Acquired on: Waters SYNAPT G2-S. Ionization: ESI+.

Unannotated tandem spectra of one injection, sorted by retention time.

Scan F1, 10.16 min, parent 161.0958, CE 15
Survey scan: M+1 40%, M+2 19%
107.074 (283), 123.091 (350), 131.073 (350), 133.077 (999), 145.074 (250), 148.076 (300), 148.100 (283), 149.123 (549), 150.025 (882)

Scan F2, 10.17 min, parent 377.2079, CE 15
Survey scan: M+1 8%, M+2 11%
146.988 (254), 161.086 (563), 171.062 (363), 216.891 (472), 227.197 (433), 234.154 (418), 241.086 (254), 249.046 (345), 302.191 (254), 311.127 (999), 360.286 (418)

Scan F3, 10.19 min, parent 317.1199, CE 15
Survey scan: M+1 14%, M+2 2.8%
106.969 (251), 143.129 (206), 151.823 (242), 171.113 (242), 185.812 (313), 188.957 (206), 191.856 (215), 203.115 (215), 229.983 (232), 233.951 (242), 234.101 (295), 236.872 (743), 244.203 (224), 262.980 (224), 272.091 (331), 273.994 (233), 288.958 (233), 291.270 (322), 291.817 (242), 292.795 (233), 302.015 (215), 317.118 (999)

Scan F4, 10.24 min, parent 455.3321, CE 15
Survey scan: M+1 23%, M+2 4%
184.888 (607), 186.997 (535), 195.900 (999), 224.030 (641), 251.049 (821), 327.116 (643), 327.231 (928), 365.198 (964), 386.183 (964), 413.253 (500), 416.273 (749), 439.243 (821), 455.338 (821)

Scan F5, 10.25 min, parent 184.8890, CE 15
106.066 (999), 128.048 (390), 131.060 (217), 144.834 (304), 156.069 (304), 160.083 (333), 171.092 (405), 174.083 (275)

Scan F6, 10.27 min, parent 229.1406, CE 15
118.948 (999), 126.031 (293), 133.079 (465), 136.933 (810), 141.101 (339), 144.080 (327), 148.087 (310), 149.084 (293), 153.181 (413), 160.086 (500), 168.059 (396), 168.080 (672), 170.186 (327), 170.912 (327), 173.082 (517), 175.123 (327), 184.901 (362), 191.047 (341), 202.145 (292), 205.057 (362), 214.100 (327), 216.107 (327)

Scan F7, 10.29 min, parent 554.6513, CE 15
156.041 (584), 182.058 (320), 185.982 (622), 200.864 (754), 234.896 (320), 241.831 (829), 247.900 (414), 284.818 (923), 307.900 (396), 310.305 (754), 333.921 (433), 341.051 (999), 352.794 (716), 355.291 (396), 367.213 (433), 425.720 (320), 434.293 (923), 434.825 (358), 471.063 (660), 483.390 (302), 515.432 (302), 539.519 (433)

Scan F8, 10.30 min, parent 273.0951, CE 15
115.055 (999), 150.101 (672), 151.121 (307), 158.095 (365), 171.034 (288), 177.136 (575), 180.083 (288), 181.089 (692), 229.119 (382), 231.141 (365), 245.114 (327)

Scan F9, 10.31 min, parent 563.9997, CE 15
122.925 (298), 181.017 (404), 226.951 (999), 233.991 (486), 234.808 (978), 253.038 (425), 262.146 (340), 264.275 (340), 293.007 (319), 294.807 (425), 299.179 (298), 329.960 (446), 332.809 (340), 503.294 (638)

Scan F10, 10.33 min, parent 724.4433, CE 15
107.088 (49), 267.084 (47), 337.117 (58), 343.141 (46), 355.714 (36), 355.966 (36), 385.181 (36), 401.697 (33), 418.424 (35), 433.345 (46), 449.049 (46), 582.488 (33), 593.176 (36), 601.137 (32), 610.169 (38), 645.444 (41), 655.472 (54), 658.892 (35), 683.909 (39), 694.444 (38), 702.883 (40), 724.443 (999)

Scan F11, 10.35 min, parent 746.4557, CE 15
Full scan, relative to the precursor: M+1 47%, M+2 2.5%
106.951 (396), 185.032 (444), 290.091 (460), 377.179 (460), 380.751 (491), 494.215 (365), 498.164 (374), 498.178 (486), 510.330 (444), 518.914 (587), 572.837 (824), 642.075 (507), 670.999 (412), 673.938 (587), 687.716 (840), 702.422 (539), 702.936 (777), 703.445 (539), 703.918 (999), 704.187 (824), 705.796 (539), 725.886 (380)

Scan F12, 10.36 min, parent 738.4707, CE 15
184.893 (363), 254.871 (420), 332.732 (250), 341.024 (238), 377.262 (261), 377.798 (238), 383.061 (250), 422.984 (307), 448.743 (375), 508.777 (216), 518.269 (556), 563.358 (284), 573.611 (216), 615.179 (238), 618.978 (261), 632.890 (613), 659.409 (500), 672.440 (284), 673.496 (307), 694.438 (352), 702.845 (431), 738.480 (999)

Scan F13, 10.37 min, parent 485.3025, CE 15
114.896 (315), 116.891 (200), 150.014 (413), 168.983 (266), 171.936 (373), 216.841 (999), 276.264 (253), 282.307 (186), 311.284 (252), 471.392 (306), 481.429 (253)

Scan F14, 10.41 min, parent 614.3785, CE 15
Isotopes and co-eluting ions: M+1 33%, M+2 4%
120.021 (22), 122.922 (22), 122.926 (25), 174.034 (28), 291.136 (63), 317.363 (26), 324.196 (32), 327.140 (30), 342.678 (24), 344.120 (37), 349.357 (23), 354.073 (34), 475.138 (26), 484.740 (24), 515.075 (27), 525.439 (22), 534.388 (26), 556.528 (27), 571.970 (20), 584.371 (30), 585.641 (33), 614.380 (999)

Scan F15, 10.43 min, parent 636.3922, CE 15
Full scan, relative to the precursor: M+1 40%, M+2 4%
112.038 (214), 112.896 (228), 259.075 (271), 329.791 (214), 395.297 (557), 418.434 (214), 429.483 (243), 442.972 (200), 443.800 (243), 461.298 (271), 488.487 (200), 491.332 (328), 509.692 (371), 519.243 (285), 562.449 (414), 572.423 (214), 594.746 (257), 602.132 (200), 606.388 (699), 616.115 (371), 618.792 (285), 636.395 (999)

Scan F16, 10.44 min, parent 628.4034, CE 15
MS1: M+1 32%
176.990 (411), 216.830 (628), 216.836 (602), 223.062 (450), 224.281 (607), 241.988 (490), 255.974 (509), 353.936 (431), 354.796 (548), 377.669 (666), 414.404 (960), 449.307 (392), 483.772 (548), 506.404 (666), 528.643 (509), 534.197 (607), 542.488 (568), 559.552 (450), 562.869 (568), 563.372 (568), 579.462 (568), 628.405 (999)

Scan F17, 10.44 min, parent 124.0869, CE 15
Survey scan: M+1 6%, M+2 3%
124.085 (428), 124.090 (999)

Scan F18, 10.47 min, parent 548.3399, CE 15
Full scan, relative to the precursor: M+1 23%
171.986 (805), 182.961 (832), 187.903 (697), 194.116 (536), 206.941 (630), 234.874 (429), 298.214 (603), 300.928 (872), 324.266 (590), 341.918 (724), 351.779 (496), 368.901 (778), 382.181 (530), 408.710 (442), 410.980 (577), 412.893 (496), 423.372 (469), 425.943 (456), 440.033 (657), 473.833 (603), 532.593 (603), 548.345 (999)

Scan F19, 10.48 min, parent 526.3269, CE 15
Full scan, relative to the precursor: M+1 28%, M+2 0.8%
122.926 (575), 188.995 (659), 196.931 (659), 206.881 (338), 240.971 (321), 276.792 (608), 292.016 (321), 310.740 (422), 324.105 (777), 354.372 (591), 358.778 (321), 402.156 (811), 432.926 (490), 433.221 (929), 435.220 (355), 440.269 (439), 466.436 (575), 478.582 (760), 496.322 (659), 500.271 (355), 510.127 (608), 526.319 (999)

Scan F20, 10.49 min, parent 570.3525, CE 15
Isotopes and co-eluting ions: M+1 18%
143.896 (358), 167.925 (410), 218.833 (384), 263.737 (691), 300.801 (461), 307.111 (487), 311.077 (691), 311.215 (461), 374.119 (410), 442.982 (384), 465.715 (768), 483.338 (589), 500.434 (948), 532.292 (615), 539.327 (999), 565.018 (563)

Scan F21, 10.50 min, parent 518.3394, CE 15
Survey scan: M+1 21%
134.984 (54), 197.119 (68), 231.241 (40), 232.089 (66), 236.806 (97), 246.010 (66), 281.052 (143), 283.191 (63), 346.786 (46), 383.055 (40), 452.734 (57), 456.888 (49), 518.341 (999)

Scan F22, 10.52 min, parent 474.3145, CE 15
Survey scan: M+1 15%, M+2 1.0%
191.941 (120), 198.915 (146), 223.222 (185), 240.096 (125), 248.118 (83), 250.061 (136), 288.818 (128), 296.708 (230), 306.381 (97), 330.297 (123), 346.870 (177), 353.125 (89), 358.131 (120), 358.998 (104), 373.996 (83), 383.429 (97), 420.999 (91), 439.743 (89), 441.207 (112), 444.190 (193), 461.190 (123), 474.317 (999)

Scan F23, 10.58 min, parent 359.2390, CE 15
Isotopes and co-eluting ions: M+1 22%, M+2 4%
136.079 (58), 222.221 (49), 224.037 (47), 226.026 (36), 268.301 (43), 293.144 (65), 313.203 (54), 319.047 (43), 331.807 (31), 359.239 (999)

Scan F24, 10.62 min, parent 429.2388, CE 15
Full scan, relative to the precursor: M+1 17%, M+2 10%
166.154 (979), 189.121 (449), 226.952 (326), 245.939 (673), 284.266 (306), 300.871 (285), 304.843 (347), 305.704 (347), 311.292 (999), 316.060 (306), 345.211 (347), 359.237 (387), 362.042 (428), 420.758 (714)

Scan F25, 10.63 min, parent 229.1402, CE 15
103.053 (114), 110.088 (114), 117.057 (235), 118.052 (144), 119.061 (204), 132.082 (295), 133.087 (279), 147.101 (150), 148.089 (447), 161.097 (167), 173.073 (167), 174.095 (401), 199.105 (318), 203.135 (250), 211.918 (114), 229.142 (999)

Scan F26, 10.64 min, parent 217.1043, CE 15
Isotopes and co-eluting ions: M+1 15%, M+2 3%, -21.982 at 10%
121.091 (699), 135.092 (475), 137.110 (624), 143.075 (524), 150.078 (400), 160.124 (524), 161.118 (524), 163.097 (450), 172.114 (599), 175.124 (375), 176.090 (492), 176.102 (624), 176.116 (649), 183.090 (999), 184.093 (824), 188.144 (624), 189.111 (799), 201.101 (774)

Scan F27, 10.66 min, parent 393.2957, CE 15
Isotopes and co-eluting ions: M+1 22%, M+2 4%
106.906 (133), 124.989 (172), 131.110 (161), 141.078 (157), 150.943 (147), 167.122 (162), 216.756 (182), 226.220 (216), 270.227 (142), 285.070 (206), 294.154 (162), 303.232 (137), 305.982 (182), 329.315 (167), 332.974 (162), 338.924 (142), 345.996 (162), 358.183 (133), 367.118 (147), 378.213 (133), 393.290 (358), 393.297 (999)

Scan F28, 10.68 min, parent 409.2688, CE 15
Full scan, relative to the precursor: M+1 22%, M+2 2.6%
118.158 (368), 175.066 (263), 204.092 (403), 207.000 (824), 210.106 (701), 217.835 (473), 230.816 (315), 256.215 (701), 256.884 (315), 257.159 (999), 265.157 (386), 325.383 (368), 350.200 (263), 354.056 (561), 364.934 (263), 365.015 (403), 378.261 (263), 393.175 (315)

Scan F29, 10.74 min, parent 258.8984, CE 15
108.080 (559), 119.061 (654), 141.872 (509), 141.923 (872), 158.109 (781), 159.100 (599), 176.012 (490), 180.886 (672), 187.178 (999), 189.019 (926), 189.848 (490), 192.838 (490), 200.096 (509), 201.111 (545), 202.157 (454), 208.086 (636), 218.119 (563), 225.287 (454), 243.149 (563), 246.073 (708), 253.845 (562), 255.911 (745)

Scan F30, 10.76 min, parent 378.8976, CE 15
106.053 (741), 174.938 (709), 181.105 (999), 200.858 (516), 203.189 (580), 234.112 (612), 241.954 (516), 258.772 (516), 279.104 (870), 363.139 (483)

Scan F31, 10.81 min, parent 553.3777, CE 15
140.065 (153), 191.972 (127), 201.862 (107), 216.987 (122), 249.024 (102), 296.328 (138), 311.295 (204), 335.393 (133), 357.115 (133), 361.062 (143), 367.729 (148), 376.190 (97), 387.389 (250), 434.296 (97), 450.161 (122), 478.331 (143), 489.059 (122), 505.527 (250), 517.026 (97), 527.895 (102), 544.016 (179), 553.374 (999)

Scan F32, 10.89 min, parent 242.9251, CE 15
100.114 (321), 122.085 (339), 124.087 (589), 131.086 (999), 140.051 (321), 147.087 (410), 160.097 (339), 161.106 (268), 165.116 (464), 174.989 (375), 175.126 (408), 186.089 (714), 186.174 (268), 194.935 (339), 201.956 (606), 203.075 (428), 211.139 (571), 218.166 (303), 225.114 (428)

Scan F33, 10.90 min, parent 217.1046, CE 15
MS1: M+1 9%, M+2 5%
105.045 (375), 107.061 (874), 118.040 (924), 133.075 (524), 148.099 (720), 151.035 (724), 159.093 (400), 162.099 (999), 175.099 (674), 185.091 (899), 189.985 (350), 192.095 (974)

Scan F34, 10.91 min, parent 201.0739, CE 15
115.076 (735), 118.066 (375), 133.071 (509), 137.109 (565), 147.835 (283), 148.086 (377), 161.109 (396), 185.073 (999), 187.105 (452)

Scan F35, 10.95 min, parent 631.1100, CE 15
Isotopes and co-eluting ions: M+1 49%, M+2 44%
122.994 (51), 128.059 (49), 184.132 (53), 190.911 (49), 233.988 (42), 274.878 (47), 293.043 (44), 303.951 (89), 346.822 (62), 380.318 (85), 421.389 (87), 482.764 (107), 491.062 (56), 518.672 (49), 536.240 (42), 536.776 (44), 542.824 (64), 545.338 (118), 549.156 (64), 583.720 (56), 594.303 (58), 631.112 (999)

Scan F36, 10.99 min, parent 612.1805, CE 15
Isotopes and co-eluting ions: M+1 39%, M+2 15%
221.082 (431), 221.089 (304), 222.082 (331), 223.083 (313), 266.997 (480), 267.997 (999), 268.996 (537), 281.048 (704), 282.053 (603), 283.052 (388), 355.069 (940), 356.061 (254), 356.068 (627), 357.066 (864), 358.067 (276), 359.065 (228), 385.301 (213), 401.987 (257), 403.977 (249), 506.928 (224), 608.647 (228), 612.185 (316)

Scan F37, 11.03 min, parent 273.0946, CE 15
100.077 (444), 131.063 (999), 158.060 (396), 171.091 (270), 191.131 (444), 197.115 (194), 197.121 (472), 198.108 (698), 201.073 (523), 203.109 (285), 205.928 (396), 216.100 (349), 216.145 (365), 216.181 (634), 230.140 (507), 231.099 (301), 234.256 (270)

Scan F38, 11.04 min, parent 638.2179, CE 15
112.895 (696), 218.774 (454), 230.811 (726), 269.825 (454), 283.264 (484), 330.866 (818), 403.192 (848), 409.289 (999), 426.661 (848), 435.016 (515), 438.247 (545), 445.397 (726), 489.434 (424), 503.284 (545), 519.312 (424)

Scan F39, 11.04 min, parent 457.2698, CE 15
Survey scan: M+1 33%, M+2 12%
147.066 (793), 151.954 (617), 228.886 (411), 230.105 (676), 232.977 (500), 334.025 (999), 348.384 (500), 355.289 (734), 380.721 (470), 389.144 (617), 457.267 (411)

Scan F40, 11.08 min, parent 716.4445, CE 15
106.951 (115), 166.952 (49), 184.072 (64), 236.067 (68), 313.386 (51), 316.011 (53), 361.774 (53), 385.747 (53), 399.281 (62), 415.152 (51), 499.130 (55), 511.393 (51), 529.116 (91), 569.936 (57), 628.807 (62), 639.166 (72), 658.689 (91), 686.431 (137), 686.448 (87), 691.510 (72), 697.015 (57), 716.451 (999)

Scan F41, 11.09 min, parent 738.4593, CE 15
106.950 (250), 164.796 (219), 216.920 (177), 269.993 (177), 283.239 (364), 323.832 (270), 361.829 (177), 382.993 (270), 402.754 (250), 434.512 (759), 439.335 (312), 458.223 (270), 511.076 (635), 536.782 (250), 622.421 (177), 636.915 (291), 668.810 (219), 693.075 (375), 694.450 (250), 694.939 (666), 702.930 (926), 738.463 (999)

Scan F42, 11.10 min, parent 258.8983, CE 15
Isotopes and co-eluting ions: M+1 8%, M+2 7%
108.080 (799), 117.061 (648), 121.028 (485), 144.092 (828), 151.099 (428), 161.108 (485), 170.094 (400), 179.122 (799), 197.109 (564), 200.080 (999), 201.090 (714)

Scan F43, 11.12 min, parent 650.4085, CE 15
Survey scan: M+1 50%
115.928 (72), 121.983 (88), 161.016 (78), 223.812 (92), 223.877 (60), 246.959 (62), 287.276 (88), 298.172 (59), 340.762 (57), 371.797 (101), 407.450 (67), 444.369 (90), 444.464 (67), 447.297 (98), 499.164 (75), 516.506 (67), 523.511 (90), 549.099 (62), 551.288 (65), 560.156 (101), 612.000 (75), 650.407 (999)

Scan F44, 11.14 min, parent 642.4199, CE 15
174.941 (45), 221.994 (56), 223.282 (60), 289.935 (65), 363.937 (42), 375.985 (53), 378.468 (58), 425.193 (118), 436.019 (96), 437.283 (91), 478.180 (53), 480.538 (42), 498.944 (42), 510.011 (74), 522.310 (74), 523.055 (82), 537.334 (58), 541.636 (49), 611.329 (47), 614.932 (45), 621.182 (218), 642.422 (999)

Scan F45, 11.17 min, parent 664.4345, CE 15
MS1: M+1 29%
122.924 (225), 174.941 (636), 194.951 (250), 201.820 (204), 224.026 (272), 226.952 (363), 258.897 (352), 311.292 (307), 312.295 (295), 325.128 (238), 377.058 (295), 384.890 (216), 392.946 (250), 438.776 (170), 495.844 (204), 556.030 (216), 565.315 (193), 589.308 (227), 630.405 (999), 631.266 (443)

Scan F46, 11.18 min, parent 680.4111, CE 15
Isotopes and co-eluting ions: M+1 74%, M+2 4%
122.924 (999), 123.930 (615), 159.082 (307), 174.941 (380), 224.028 (480), 226.953 (365), 258.959 (288), 272.977 (307), 280.999 (500), 311.292 (403), 352.879 (596), 363.066 (288), 394.876 (346), 445.176 (269), 456.468 (346), 473.089 (288), 546.135 (327), 599.373 (423), 616.782 (288)

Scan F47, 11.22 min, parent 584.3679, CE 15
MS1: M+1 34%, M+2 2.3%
176.011 (410), 209.978 (599), 243.001 (458), 248.310 (552), 278.315 (442), 287.147 (284), 292.713 (347), 294.801 (300), 350.359 (410), 371.985 (647), 398.757 (568), 458.752 (521), 476.824 (331), 507.519 (363), 519.235 (379), 523.297 (347), 538.976 (410), 539.438 (347), 554.361 (363), 578.859 (316), 584.361 (508), 584.375 (999)

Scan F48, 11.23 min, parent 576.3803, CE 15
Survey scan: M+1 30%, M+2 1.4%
111.038 (377), 122.924 (735), 141.051 (999), 148.030 (339), 215.058 (415), 300.820 (283), 307.108 (603), 372.822 (396), 377.258 (565), 379.898 (339), 393.293 (283), 400.979 (377), 402.293 (377), 404.170 (283), 431.875 (320), 434.833 (339), 443.190 (302), 444.187 (264), 449.158 (396), 515.740 (264)

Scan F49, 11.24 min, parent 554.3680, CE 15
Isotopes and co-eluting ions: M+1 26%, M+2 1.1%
108.948 (454), 139.911 (527), 185.029 (454), 216.838 (599), 219.834 (272), 265.890 (345), 277.060 (999), 330.766 (272), 417.212 (508), 422.728 (436), 430.302 (545), 554.367 (709)

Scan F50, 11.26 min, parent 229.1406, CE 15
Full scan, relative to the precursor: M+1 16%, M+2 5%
111.876 (338), 121.087 (478), 123.091 (549), 125.832 (464), 129.156 (338), 131.058 (337), 132.082 (506), 145.031 (563), 147.080 (506), 147.106 (478), 152.200 (464), 153.939 (422), 174.130 (394), 181.849 (436), 186.094 (394), 188.110 (605), 200.194 (366), 207.992 (563), 211.247 (366), 215.192 (746), 224.249 (422), 229.140 (999)

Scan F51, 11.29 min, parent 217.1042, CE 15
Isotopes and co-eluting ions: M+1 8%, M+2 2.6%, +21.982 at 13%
120.056 (346), 133.076 (999), 136.087 (768), 145.079 (307), 157.051 (307), 162.088 (403), 162.102 (419), 164.123 (438), 175.048 (500), 187.912 (423), 217.107 (550)

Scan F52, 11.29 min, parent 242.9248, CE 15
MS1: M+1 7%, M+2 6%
107.060 (305), 116.037 (322), 117.058 (305), 118.977 (271), 124.086 (999), 163.100 (440), 174.127 (322), 177.111 (474), 184.891 (305), 185.112 (423), 203.156 (406), 216.074 (474), 226.077 (372), 228.173 (474), 232.218 (423)

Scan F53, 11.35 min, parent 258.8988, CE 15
123.047 (539), 130.086 (397), 134.057 (500), 136.098 (519), 145.075 (579), 146.061 (440), 150.966 (999), 154.074 (400), 157.040 (280), 173.084 (799), 185.111 (659), 200.109 (440), 202.106 (320), 202.163 (739), 206.891 (280), 213.100 (599), 217.147 (639), 241.103 (280), 244.202 (300), 248.961 (859)

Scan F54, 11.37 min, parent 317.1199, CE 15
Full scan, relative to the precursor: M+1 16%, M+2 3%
117.056 (177), 135.062 (180), 151.122 (160), 197.099 (539), 217.096 (390), 298.267 (260), 317.121 (999)

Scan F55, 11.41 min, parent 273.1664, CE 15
111.068 (349), 122.926 (465), 134.082 (441), 135.030 (929), 148.084 (929), 153.128 (511), 162.131 (697), 173.081 (435), 190.127 (790), 206.170 (999), 216.141 (465), 219.143 (459), 250.113 (511), 257.092 (349), 259.122 (767), 261.111 (372), 273.168 (743)

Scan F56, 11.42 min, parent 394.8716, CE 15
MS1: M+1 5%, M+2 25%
122.924 (999), 134.021 (823), 190.896 (793), 257.732 (617), 267.010 (558), 312.749 (411), 387.073 (470), 387.104 (793)

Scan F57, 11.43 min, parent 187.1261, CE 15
112.016 (359), 117.055 (312), 146.073 (234), 146.086 (234), 149.071 (546), 149.081 (999)

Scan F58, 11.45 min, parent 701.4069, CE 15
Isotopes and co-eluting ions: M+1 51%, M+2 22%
179.813 (76), 221.042 (108), 278.900 (206), 323.804 (102), 351.097 (115), 357.676 (78), 400.297 (76), 409.325 (82), 413.158 (117), 428.323 (106), 477.351 (129), 488.653 (80), 490.799 (90), 491.340 (80), 499.491 (84), 531.341 (108), 608.707 (84), 618.057 (80), 651.175 (96), 674.506 (88), 701.397 (339), 701.410 (999)

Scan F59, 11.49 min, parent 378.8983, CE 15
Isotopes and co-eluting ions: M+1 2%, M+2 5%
153.959 (593), 159.130 (999), 171.066 (812), 321.190 (968)

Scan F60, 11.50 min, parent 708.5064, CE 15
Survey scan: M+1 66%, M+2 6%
327.073 (94), 328.080 (104), 383.142 (84), 390.731 (99), 439.204 (464), 470.901 (101), 495.263 (999), 496.267 (380), 496.284 (89), 551.325 (587), 551.338 (113), 552.331 (213), 553.004 (81), 553.336 (175), 607.381 (184), 607.394 (410), 608.388 (213), 648.010 (89), 663.449 (613), 663.466 (131), 664.458 (198), 708.503 (155)
